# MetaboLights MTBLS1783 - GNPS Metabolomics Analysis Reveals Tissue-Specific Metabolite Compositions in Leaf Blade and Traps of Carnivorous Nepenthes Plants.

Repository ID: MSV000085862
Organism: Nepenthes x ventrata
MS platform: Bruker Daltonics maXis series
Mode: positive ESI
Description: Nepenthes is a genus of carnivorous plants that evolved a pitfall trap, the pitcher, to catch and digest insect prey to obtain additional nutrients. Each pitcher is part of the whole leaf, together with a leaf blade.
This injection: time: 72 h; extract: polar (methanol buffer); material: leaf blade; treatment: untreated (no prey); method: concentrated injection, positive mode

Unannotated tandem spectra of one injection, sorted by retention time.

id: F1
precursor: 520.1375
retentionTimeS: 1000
peak_mz: [328.0756, 329.0801, 357.0758, 358.0830, 359.0873]
rel_int: [58, 162, 92, 999, 210]

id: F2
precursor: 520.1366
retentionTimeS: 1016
peak_mz: [109.0262, 184.0742, 300.0794, 329.0829, 330.0888, 356.0719, 358.0846, 359.0901, 360.0938, 363.0225]
rel_int: [93, 74, 70, 93, 201, 70, 999, 259, 88, 75]

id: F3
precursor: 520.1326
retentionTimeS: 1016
peak_mz: [67.0593, 119.0481, 185.0045, 300.0766, 329.0835, 332.0918, 357.0721, 358.0832, 359.0836, 360.0832]
rel_int: [63, 72, 134, 192, 257, 63, 127, 999, 232, 79]

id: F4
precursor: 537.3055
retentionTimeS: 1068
peak_mz: [155.0309, 203.0565, 259.0779, 327.9972, 329.0806, 388.0858, 439.8050, 477.0784, 522.9482, 537.3021]
rel_int: [95, 78, 58, 95, 122, 88, 51, 76, 71, 999]

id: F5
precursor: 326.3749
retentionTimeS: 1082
peak_mz: [58.0654, 59.0506, 79.0546, 81.0710, 105.0697, 113.0931, 189.0385, 251.0879, 268.8936, 326.3789]
rel_int: [120, 118, 80, 101, 76, 84, 53, 63, 74, 999]

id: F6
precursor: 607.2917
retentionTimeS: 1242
peak_mz: [445.1751, 447.2146, 461.2387, 473.2348, 473.2856, 487.2474, 520.2486, 547.2706, 548.2776, 607.2975]
rel_int: [96, 109, 131, 146, 138, 114, 98, 678, 210, 999]

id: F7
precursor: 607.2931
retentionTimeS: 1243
peak_mz: [121.0297, 400.2080, 431.1765, 433.2356, 460.2279, 461.2318, 462.2273, 547.2708, 548.2681, 607.2938]
rel_int: [121, 101, 110, 99, 360, 104, 108, 734, 509, 999]

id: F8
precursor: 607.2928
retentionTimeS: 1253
peak_mz: [434.2507, 459.2190, 460.2246, 461.2290, 473.2373, 547.2698, 548.2754, 549.2711, 564.2625, 607.2949]
rel_int: [88, 116, 105, 84, 85, 999, 266, 80, 76, 917]

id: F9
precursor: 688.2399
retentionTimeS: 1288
peak_mz: [97.1120, 527.1668, 529.1496, 573.2203, 602.2352, 614.2009, 629.2245, 630.2250, 631.2324, 688.2368]
rel_int: [96, 228, 170, 100, 168, 100, 999, 355, 175, 141]

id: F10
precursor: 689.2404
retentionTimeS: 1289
peak_mz: [129.0523, 487.1894, 527.1556, 571.2166, 601.2305, 604.2294, 629.2258, 630.2261, 631.2314, 689.2438]
rel_int: [153, 150, 166, 166, 138, 138, 999, 431, 260, 583]

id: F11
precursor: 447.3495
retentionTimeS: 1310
peak_mz: [79.0526, 81.0709, 95.0847, 119.0593, 119.0821, 151.0754, 151.0983, 152.0801, 165.0487, 429.3321]
rel_int: [131, 92, 125, 115, 105, 999, 128, 179, 128, 133]

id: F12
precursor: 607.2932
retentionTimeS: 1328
peak_mz: [445.1974, 460.2234, 461.1421, 461.2258, 462.2274, 505.3255, 547.2671, 548.2774, 579.2830, 607.2884]
rel_int: [119, 295, 114, 290, 164, 108, 659, 290, 182, 999]
